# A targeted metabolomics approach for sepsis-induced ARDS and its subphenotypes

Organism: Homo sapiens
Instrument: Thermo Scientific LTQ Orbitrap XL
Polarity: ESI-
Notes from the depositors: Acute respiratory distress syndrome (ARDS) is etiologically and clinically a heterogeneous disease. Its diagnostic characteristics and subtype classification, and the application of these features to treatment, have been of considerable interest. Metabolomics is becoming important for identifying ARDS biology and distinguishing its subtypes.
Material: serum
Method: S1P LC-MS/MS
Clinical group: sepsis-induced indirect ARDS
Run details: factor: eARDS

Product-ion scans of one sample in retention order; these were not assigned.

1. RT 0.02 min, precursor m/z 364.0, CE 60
mz:66.0 int:25 | mz:77.7 int:41 | mz:77.7 int:36 | mz:94.0 int:38 | mz:94.0 int:37 | mz:100.0 int:30 | mz:102.2 int:30 | mz:106.2 int:39 | mz:116.1 int:30 | mz:116.1 int:44 | mz:146.9 int:43 | mz:159.0 int:59 | mz:164.9 int:100 | mz:166.9 int:38 | mz:307.1 int:30

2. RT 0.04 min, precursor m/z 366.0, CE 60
mz:66.0 int:48 | mz:77.7 int:53 | mz:77.7 int:53 | mz:77.7 int:53 | mz:86.8 int:44 | mz:94.0 int:59 | mz:94.0 int:63 | mz:94.0 int:61 | mz:100.0 int:48 | mz:102.2 int:42 | mz:106.2 int:58 | mz:106.2 int:100 | mz:106.2 int:61 | mz:108.0 int:43 | mz:116.1 int:63 | mz:116.1 int:86 | mz:116.1 int:74 | mz:146.9 int:57 | mz:146.9 int:98 | mz:146.9 int:60 | mz:166.9 int:70 | mz:307.1 int:59

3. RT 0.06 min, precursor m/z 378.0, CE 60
mz:66.0 int:4 | mz:77.7 int:4 | mz:86.8 int:3 | mz:94.0 int:5 | mz:94.0 int:4 | mz:102.2 int:4 | mz:106.2 int:7 | mz:108.0 int:3 | mz:116.1 int:7 | mz:116.1 int:5 | mz:146.9 int:7 | mz:169.0 int:3 | mz:175.0 int:100 | mz:191.9 int:3 | mz:242.9 int:4 | mz:376.2 int:5

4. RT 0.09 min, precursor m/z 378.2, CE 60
mz:77.7 int:23 | mz:92.9 int:48 | mz:94.0 int:27 | mz:94.9 int:36 | mz:106.2 int:36 | mz:116.1 int:23 | mz:116.1 int:23 | mz:116.1 int:37 | mz:117.1 int:53 | mz:146.9 int:40 | mz:167.0 int:43 | mz:175.0 int:71 | mz:182.0 int:24 | mz:183.0 int:22 | mz:193.1 int:32 | mz:247.0 int:30 | mz:261.1 int:34 | mz:263.1 int:63 | mz:320.0 int:28 | mz:321.1 int:27 | mz:321.1 int:24 | mz:378.2 int:100

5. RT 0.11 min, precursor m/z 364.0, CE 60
mz:92.9 int:12 | mz:94.9 int:36 | mz:106.2 int:4 | mz:116.1 int:4 | mz:117.1 int:3 | mz:146.9 int:4 | mz:167.0 int:6 | mz:182.0 int:100 | mz:183.0 int:22 | mz:184.0 int:11 | mz:186.0 int:7 | mz:188.0 int:3 | mz:203.1 int:4 | mz:213.0 int:3 | mz:236.1 int:5 | mz:245.1 int:49 | mz:246.1 int:14 | mz:246.1 int:4 | mz:303.1 int:18 | mz:304.1 int:8 | mz:305.0 int:16 | mz:364.1 int:9

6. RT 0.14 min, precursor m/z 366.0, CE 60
mz:92.9 int:24 | mz:94.9 int:33 | mz:96.9 int:20 | mz:116.1 int:10 | mz:146.9 int:9 | mz:167.0 int:14 | mz:182.0 int:8 | mz:190.1 int:11 | mz:205.0 int:11 | mz:214.0 int:49 | mz:245.1 int:42 | mz:246.1 int:28 | mz:246.1 int:11 | mz:249.0 int:31 | mz:253.1 int:12 | mz:285.0 int:100 | mz:305.0 int:19 | mz:306.1 int:10 | mz:306.9 int:10 | mz:319.0 int:14 | mz:329.0 int:44 | mz:366.1 int:9

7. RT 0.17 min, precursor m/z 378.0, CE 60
mz:77.7 int:18 | mz:92.9 int:77 | mz:94.0 int:15 | mz:94.0 int:20 | mz:94.9 int:43 | mz:102.2 int:16 | mz:106.2 int:28 | mz:111.0 int:36 | mz:116.0 int:18 | mz:116.1 int:26 | mz:116.1 int:22 | mz:144.9 int:23 | mz:146.9 int:26 | mz:167.0 int:100 | mz:169.0 int:55 | mz:182.0 int:64 | mz:203.1 int:15 | mz:225.0 int:21 | mz:245.1 int:48 | mz:263.1 int:55 | mz:321.1 int:27 | mz:376.1 int:15

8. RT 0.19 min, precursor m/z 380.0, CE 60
mz:77.7 int:15 | mz:77.7 int:15 | mz:92.9 int:33 | mz:94.0 int:12 | mz:94.0 int:18 | mz:94.0 int:14 | mz:94.9 int:26 | mz:102.2 int:12 | mz:106.2 int:21 | mz:106.2 int:12 | mz:111.0 int:27 | mz:116.0 int:13 | mz:116.1 int:20 | mz:116.1 int:16 | mz:146.9 int:20 | mz:166.0 int:12 | mz:167.0 int:100 | mz:169.0 int:13 | mz:191.0 int:34 | mz:224.9 int:27 | mz:263.1 int:48 | mz:321.1 int:20

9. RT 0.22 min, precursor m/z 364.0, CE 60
mz:77.7 int:19 | mz:92.9 int:23 | mz:94.0 int:17 | mz:94.0 int:21 | mz:94.0 int:17 | mz:94.9 int:39 | mz:102.2 int:17 | mz:102.2 int:16 | mz:106.2 int:26 | mz:113.0 int:18 | mz:116.1 int:25 | mz:116.1 int:21 | mz:146.9 int:28 | mz:167.0 int:33 | mz:182.0 int:42 | mz:245.1 int:100 | mz:246.0 int:33 | mz:246.1 int:19 | mz:249.0 int:18 | mz:303.1 int:19 | mz:305.0 int:28 | mz:319.0 int:25

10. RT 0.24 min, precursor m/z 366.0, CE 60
mz:77.7 int:34 | mz:77.7 int:26 | mz:94.0 int:26 | mz:94.0 int:37 | mz:94.0 int:23 | mz:94.0 int:25 | mz:97.0 int:23 | mz:102.2 int:26 | mz:106.2 int:43 | mz:116.1 int:42 | mz:116.1 int:26 | mz:116.1 int:30 | mz:146.9 int:48 | mz:146.9 int:24 | mz:166.0 int:23 | mz:167.0 int:48 | mz:169.0 int:29 | mz:245.1 int:100 | mz:249.0 int:52 | mz:285.0 int:73 | mz:319.0 int:63 | mz:329.0 int:30

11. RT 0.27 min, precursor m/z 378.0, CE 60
mz:66.0 int:21 | mz:77.7 int:24 | mz:77.7 int:24 | mz:92.9 int:32 | mz:94.0 int:25 | mz:106.2 int:30 | mz:111.0 int:31 | mz:116.1 int:21 | mz:116.1 int:27 | mz:146.9 int:20 | mz:146.9 int:20 | mz:146.9 int:29 | mz:166.0 int:25 | mz:167.0 int:27 | mz:169.0 int:100 | mz:182.0 int:25 | mz:193.1 int:28 | mz:213.0 int:20 | mz:245.1 int:24 | mz:263.1 int:40 | mz:321.1 int:19 | mz:376.1 int:20

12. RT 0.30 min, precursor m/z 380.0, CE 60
mz:77.7 int:23 | mz:92.9 int:45 | mz:94.0 int:23 | mz:94.0 int:31 | mz:94.0 int:25 | mz:94.9 int:29 | mz:102.2 int:25 | mz:106.2 int:31 | mz:111.0 int:34 | mz:116.1 int:26 | mz:116.1 int:36 | mz:116.1 int:26 | mz:146.9 int:38 | mz:146.9 int:24 | mz:159.1 int:25 | mz:166.0 int:28 | mz:167.0 int:61 | mz:191.0 int:67 | mz:193.1 int:37 | mz:263.1 int:100 | mz:277.0 int:27 | mz:321.1 int:44
